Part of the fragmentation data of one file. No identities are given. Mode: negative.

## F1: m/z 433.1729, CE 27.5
[59.0127, 100] [71.0127, 9] [75.0078, 6] [85.0285, 8] [99.0081, 5]
[113.0236, 10] [161.0241, 5] [183.1026, 9] [191.0562, 7] [249.0621, 12]
[433.1691, 48]

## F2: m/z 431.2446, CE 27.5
[78.9579, 45] [96.9686, 6] [99.0442, 50] [109.0650, 8] [152.9952, 100]
[305.2129, 11] [387.2548, 22] [388.2587, 5] [431.2461, 38]

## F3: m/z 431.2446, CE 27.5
[78.9579, 50] [96.9686, 6] [99.0442, 16] [152.9953, 100] [171.0061, 5]
[387.2543, 9] [431.2471, 13]

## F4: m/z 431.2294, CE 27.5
[59.0127, 100] [78.9579, 5] [89.0234, 5]

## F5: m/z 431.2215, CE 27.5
[78.9580, 69] [96.9687, 6] [152.9954, 100] [431.2210, 15]

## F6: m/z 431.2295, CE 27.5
[57.0333, 7] [59.0126, 100] [71.0126, 7] [74.0237, 29] [85.0284, 6]
[99.0440, 5] [99.0805, 11] [101.0234, 6] [101.0598, 6] [165.1281, 25]
[181.1229, 10] [183.1388, 8] [191.0559, 10] [327.2186, 25] [345.2290, 90]
[346.2313, 10] [387.2388, 62] [388.2422, 9]

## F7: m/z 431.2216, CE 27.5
[78.9580, 53] [96.9686, 6] [152.9953, 100] [431.2198, 7]

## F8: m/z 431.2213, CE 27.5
[78.9579, 69] [96.9687, 6] [99.0442, 4] [152.9953, 100] [431.2189, 14]

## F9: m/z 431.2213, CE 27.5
[78.9579, 71] [96.9687, 5] [152.9953, 100] [431.2207, 12]

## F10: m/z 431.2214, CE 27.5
[78.9580, 52] [96.9687, 7] [152.9954, 100] [171.0061, 5] [431.2199, 7]

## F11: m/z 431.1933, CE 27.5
[59.0126, 100]

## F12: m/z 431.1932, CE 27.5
[59.0127, 100]

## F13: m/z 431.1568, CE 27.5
[59.0126, 100] [71.0127, 12] [75.0076, 6] [85.0284, 11] [87.0077, 5]
[99.0078, 4] [113.0235, 16] [119.0857, 5] [249.0617, 8] [267.0726, 51]
[431.1553, 10]

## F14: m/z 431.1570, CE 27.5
[57.0334, 7] [59.0127, 72] [71.0127, 34] [72.9920, 9] [75.0077, 28]
[85.0285, 34] [87.0077, 12] [89.0234, 10] [93.0337, 7] [95.0129, 7]
[99.0078, 15] [113.0236, 42] [137.0966, 28] [181.0866, 9] [191.0560, 12]
[249.0620, 54] [267.0728, 46] [431.1569, 100]

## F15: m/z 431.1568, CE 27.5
[57.0334, 10] [59.0127, 98] [71.0127, 70] [72.9919, 5] [73.0284, 22]
[85.0283, 10] [89.0234, 92] [99.0078, 37] [101.0235, 37] [113.0235, 13]
[119.0345, 13] [119.0493, 27] [125.0237, 16] [131.0345, 11] [149.0451, 22]
[191.0560, 11] [299.1130, 6] [431.1569, 100]

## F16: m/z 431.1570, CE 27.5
[57.0334, 7] [59.0127, 72] [71.0127, 34] [72.9920, 9] [75.0077, 28]
[85.0285, 34] [87.0077, 12] [89.0234, 10] [93.0337, 7] [95.0129, 7]
[99.0078, 15] [113.0236, 42] [137.0966, 28] [181.0866, 9] [191.0560, 12]
[249.0620, 54] [267.0728, 46] [431.1569, 100]

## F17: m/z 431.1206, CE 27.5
[57.0334, 78] [59.0126, 45] [71.0127, 11] [85.0284, 5] [97.0286, 15]
[99.0442, 49] [101.0234, 19] [125.0237, 100] [161.0447, 8] [191.0564, 4]

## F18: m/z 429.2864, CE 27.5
[59.0127, 100] [124.0159, 25]

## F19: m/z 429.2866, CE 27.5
[59.0126, 100] [124.0159, 4]

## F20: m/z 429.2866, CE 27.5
[59.0126, 100] [99.0442, 12] [295.2287, 5]

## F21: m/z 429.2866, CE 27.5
[59.0126, 100] [124.0159, 4]

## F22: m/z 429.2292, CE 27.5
[59.0127, 7] [69.0334, 11] [99.0442, 15] [113.0236, 10] [121.0651, 100]
[123.0807, 5] [271.2074, 17] [289.2180, 77] [290.2213, 8] [333.2079, 36]
[334.2108, 4] [367.2283, 5] [411.2190, 11] [429.2291, 9]

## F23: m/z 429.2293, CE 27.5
[59.0127, 7] [69.0334, 75] [97.0285, 15] [99.0442, 33] [113.0236, 100]
[123.0807, 5] [124.0158, 8] [163.1124, 5] [189.0916, 7] [315.1971, 13]
[333.2079, 88] [334.2112, 11] [429.2289, 19]

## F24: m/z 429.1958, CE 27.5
[99.9248, 5] [115.9199, 100] [116.9199, 6] [116.9278, 6] [172.9543, 6]
[429.1927, 6]

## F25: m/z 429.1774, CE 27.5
[59.0127, 100] [71.0127, 7] [73.0284, 11] [78.9580, 10] [96.9686, 10]
[101.0235, 18] [113.0235, 7] [161.0449, 7] [233.0948, 7]

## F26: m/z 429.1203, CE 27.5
[59.0127, 18] [63.0229, 16] [65.0021, 21] [83.0129, 19] [107.0130, 30]
[124.0158, 12] [125.0238, 46] [151.0032, 100] [152.0111, 25] [153.0190, 16]
[169.0140, 23] [178.9984, 80] [203.0716, 10] [243.0304, 8] [271.0257, 13]
[300.0279, 18] [369.0984, 13] [429.1204, 59]

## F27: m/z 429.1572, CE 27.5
[59.0127, 12] [78.9579, 38] [96.9592, 100] [96.9687, 85] [97.0286, 9]
[313.1817, 13] [331.1923, 28]

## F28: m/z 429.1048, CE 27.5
[59.0127, 37] [71.0127, 37] [72.9919, 8] [75.0076, 15] [85.0284, 34]
[87.0077, 12] [89.0235, 14] [99.0078, 14] [109.0287, 11] [113.0236, 40]
[133.0289, 12] [135.0447, 30] [161.0240, 36] [179.0346, 28] [191.0557, 10]
[249.0619, 38] [267.0728, 100] [429.1044, 69]

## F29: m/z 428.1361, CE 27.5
[59.0127, 100] [68.0130, 9] [71.0127, 21] [73.0284, 5] [85.0284, 10]
[93.0336, 13] [101.0236, 5] [110.0238, 5] [113.0236, 9] [121.1015, 5]
[161.0450, 11] [203.0559, 5] [223.0638, 8] [227.0714, 16] [239.0715, 25]
[250.0879, 7] [281.0869, 16]

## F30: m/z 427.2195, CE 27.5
[59.0127, 75] [61.9872, 9] [71.0127, 49] [73.0284, 7] [83.0127, 5]
[85.0284, 15] [89.0234, 44] [101.0235, 34] [113.0236, 20] [119.0343, 20]
[143.0344, 6] [161.0452, 21] [163.0395, 5] [179.0557, 19] [191.0560, 8]
[205.1442, 18] [367.1980, 100] [368.2024, 11]

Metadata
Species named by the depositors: Solidago canadensis
Acquired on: Q Exactive
Title: Reference metabolome of Solidago canadensis, several tissues, redundant spectra removed
